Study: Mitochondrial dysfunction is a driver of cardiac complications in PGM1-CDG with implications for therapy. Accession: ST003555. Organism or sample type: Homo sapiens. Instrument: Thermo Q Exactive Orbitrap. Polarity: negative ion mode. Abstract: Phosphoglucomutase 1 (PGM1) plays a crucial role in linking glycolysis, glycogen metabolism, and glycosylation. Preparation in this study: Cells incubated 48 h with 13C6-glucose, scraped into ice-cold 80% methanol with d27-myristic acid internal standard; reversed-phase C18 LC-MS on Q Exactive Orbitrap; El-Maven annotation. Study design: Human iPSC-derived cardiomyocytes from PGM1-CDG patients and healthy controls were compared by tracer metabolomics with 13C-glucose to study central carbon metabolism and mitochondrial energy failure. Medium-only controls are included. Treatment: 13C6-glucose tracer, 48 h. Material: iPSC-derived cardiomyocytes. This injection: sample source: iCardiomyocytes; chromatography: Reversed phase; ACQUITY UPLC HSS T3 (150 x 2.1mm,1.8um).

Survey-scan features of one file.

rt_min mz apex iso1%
14.03 175.038 2.1e6 -
14.03 276.976 1.2e6 -
14.03 132.030 9.2e5 -
14.03 158.037 8.1e5 -
14.03 277.979 7.2e5 -
14.04 212.075 1.2e7 -
14.04 273.966 1.0e7 15
14.04 114.020 4.9e6 15
14.04 576.085 3.8e6 22
14.04 565.048 3.5e6 23
14.04 188.056 3.5e6 -
14.04 88.040 3.2e6 -
14.04 570.065 2.9e6 -
14.04 568.058 1.1e6 51
14.04 274.966 1.1e6 -
14.04 258.050 1.1e6 -
14.04 371.070 9.3e5 36
14.04 349.088 7.4e5 34
14.05 571.068 6.7e6 20
14.05 275.972 3.2e6 -
14.05 89.044 8.5e5 -
14.05 271.971 6.1e5 -
14.06 190.063 1.9e6 -
14.06 196.023 1.0e6 22
14.06 351.094 5.8e5 -
14.07 134.064 1.0e6 -
14.07 90.047 6.6e5 -
14.08 174.038 3.9e6 -
14.09 145.014 1.1e7 -
14.10 174.046 2.0e6 7
14.10 609.085 8.2e5 -
14.10 176.053 6.8e5 -
14.10 174.048 5.1e5 -
14.10 174.065 5.0e5 -
14.11 612.095 1.1e7 22
14.11 614.101 3.8e6 -
14.11 616.108 1.4e6 -
14.11 141.017 1.2e7 -
14.11 606.074 6.7e6 22
14.11 617.111 5.3e6 28
14.11 611.091 5.0e6 -
14.11 190.063 2.5e6 -
14.11 619.118 2.1e6 26
14.11 88.049 2.0e6 -
14.11 610.088 7.4e5 -
14.13 191.067 1.0e6 -
14.13 192.070 9.9e5 -
14.13 615.105 9.3e5 -
14.13 175.041 5.8e5 -
14.15 117.044 4.9e5 -
14.16 212.075 1.2e7 -
14.17 188.056 7.5e6 17
14.18 115.921 1.6e7 -
14.19 119.035 5.4e6 -
14.20 141.017 1.3e7 -
14.20 101.024 1.3e7 -
14.20 202.108 8.2e6 -
14.21 115.921 1.7e7 -
14.22 212.075 1.1e7 -
14.22 218.140 4.5e6 -
14.22 103.031 8.3e5 -
14.23 148.024 3.3e6 -
14.25 149.028 2.8e6 -
14.25 190.063 2.1e6 -
14.25 176.039 6.3e5 -
14.26 141.017 1.6e7 -
14.26 197.043 2.4e6 -
14.26 149.009 1.1e6 -
14.27 202.108 1.2e7 -
14.27 130.944 7.9e6 -
14.27 104.035 6.3e5 -
14.27 246.946 6.0e5 -
14.28 148.024 4.9e6 -
14.28 150.031 1.1e6 -
14.28 254.103 6.6e5 -
14.30 169.003 5.8e5 -
14.31 141.017 1.6e7 -
14.31 168.000 5.6e5 -
14.32 116.929 1.3e7 -
14.32 118.999 1.4e6 -
14.34 244.939 4.5e6 -
14.34 200.950 1.7e6 -
14.34 283.043 5.1e5 -
14.34 245.939 4.9e5 -
14.34 166.996 5.6e6 -
14.34 221.077 1.4e6 -
14.34 313.017 9.2e5 19
14.34 147.019 8.1e5 -
14.34 227.017 7.6e5 -
14.35 248.999 5.7e5 -
14.36 223.084 7.0e5 -
14.40 148.024 3.2e6 -
14.41 87.009 6.3e6 -
14.41 147.030 5.1e6 -
14.41 122.025 2.8e6 -
14.41 129.056 2.5e6 -
14.41 168.981 1.5e6 -
14.41 143.035 7.4e5 -
14.41 136.077 6.7e5 -
14.41 130.087 5.1e5 -
